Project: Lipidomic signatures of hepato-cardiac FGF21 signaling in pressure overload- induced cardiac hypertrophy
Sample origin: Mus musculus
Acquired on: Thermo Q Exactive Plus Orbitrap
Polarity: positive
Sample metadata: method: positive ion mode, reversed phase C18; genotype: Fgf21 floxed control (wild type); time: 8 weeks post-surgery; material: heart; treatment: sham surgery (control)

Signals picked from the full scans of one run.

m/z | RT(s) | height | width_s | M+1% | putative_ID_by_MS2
206.1734 | 1141 | 5.7e6 | 381 | - |
280.2130 | 1141 | 5.7e6 | 17 | - |
293.2334 | 1141 | 5.3e6 | 17 | - |
295.2603 | 1141 | 5.0e6 | 14 | - |
249.1710 | 1141 | 5.0e6 | 24 | - |
154.1340 | 1141 | 4.8e6 | 15 | - |
265.2385 | 1141 | 4.7e6 | 12 | - |
239.2229 | 1141 | 4.7e6 | 14 | - |
267.2178 | 1141 | 4.6e6 | 19 | - |
207.1857 | 1141 | 4.5e6 | 17 | - |
263.1754 | 1141 | 4.4e6 | 17 | - |
236.1867 | 1141 | 4.4e6 | 15 | - |
224.1394 | 1141 | 4.4e6 | 21 | - |
181.1701 | 1141 | 4.2e6 | 17 | - |
300.2069 | 1141 | 3.9e6 | 14 | - |
168.1496 | 1141 | 3.9e6 | 15 | - | C9H18N3+
253.2385 | 1141 | 3.8e6 | 14 | - |
288.2433 | 1141 | 3.8e6 | 10 | - |
185.2014 | 1141 | 3.7e6 | 12 | - |
157.1700 | 1141 | 3.4e6 | 17 | - |
243.1856 | 1141 | 3.3e6 | 8 | - |
238.2025 | 1141 | 3.2e6 | 14 | - |
266.1974 | 1141 | 3.1e6 | 21 | - |
261.2073 | 1141 | 3.0e6 | 21 | - |
209.2014 | 1141 | 2.8e6 | 12 | - |
224.2121 | 1141 | 2.8e6 | 15 | - |
221.2014 | 1141 | 2.7e6 | 8 | - |
201.1235 | 1141 | 2.7e6 | 21 | - |
183.1131 | 1141 | 2.7e6 | 37 | - |
307.2491 | 1141 | 2.6e6 | 15 | - |
209.1762 | 1141 | 2.4e6 | 14 | - |
289.2386 | 1141 | 2.4e6 | 24 | - |
293.2446 | 1141 | 2.2e6 | 14 | - |
207.1605 | 1141 | 2.2e6 | 19 | - |
197.1761 | 1141 | 2.1e6 | 10 | - |
308.2444 | 1141 | 2.1e6 | 254 | - |
318.2652 | 1141 | 1.9e6 | 293 | - |
193.1450 | 1141 | 1.9e6 | 19 | - |
303.2542 | 1141 | 1.8e6 | 33 | - |
236.2121 | 1141 | 1.8e6 | 14 | - |
268.2130 | 1141 | 1.7e6 | 12 | - |
295.2127 | 1141 | 1.6e6 | 35 | - |
223.1552 | 1141 | 1.6e6 | 24 | - |
224.1869 | 1141 | 1.6e6 | 15 | - |
211.1555 | 1141 | 1.5e6 | 17 | - |
265.1659 | 1141 | 1.5e6 | 19 | - |
275.1866 | 1141 | 1.5e6 | 24 | - |
297.2285 | 1141 | 1.4e6 | 30 | - |
318.2288 | 1141 | 1.4e6 | 14 | - |
197.1399 | 1141 | 1.4e6 | 14 | - |
320.2445 | 1141 | 1.4e6 | 124 | - |
293.1971 | 1141 | 1.3e6 | 95 | - |
171.1130 | 1141 | 1.2e6 | 21 | - |
220.1891 | 1141 | 1.2e6 | 333 | - |
239.1502 | 1141 | 1.2e6 | 21 | - |
264.2071 | 1143 | 1.9e7 | 16 | - |
265.2022 | 1143 | 1.6e7 | 16 | 14 |
237.2073 | 1143 | 8.6e6 | 14 | - |
239.1865 | 1143 | 5.4e6 | 23 | - |
200.1396 | 1143 | 5.0e6 | 23 | - | C9H18N3O2+
182.1291 | 1143 | 4.2e6 | 28 | - |
168.1133 | 1143 | 3.9e6 | 28 | - |
225.1710 | 1143 | 3.1e6 | 19 | - |
294.2288 | 1143 | 3.0e6 | 17 | - |
252.1818 | 1143 | 2.6e6 | 17 | - |
255.1815 | 1143 | 2.6e6 | 19 | - |
281.2446 | 1143 | 2.3e6 | 14 | - |
304.2131 | 1143 | 1.7e6 | 14 | - |
283.2127 | 1143 | 1.6e6 | 46 | - |
285.1920 | 1143 | 1.5e6 | 16 | - |
282.2287 | 1143 | 1.3e6 | 14 | - |
249.1791 | 1145 | 1.6e6 | 24 | - |
222.1709 | 1145 | 1.6e6 | 14 | - |
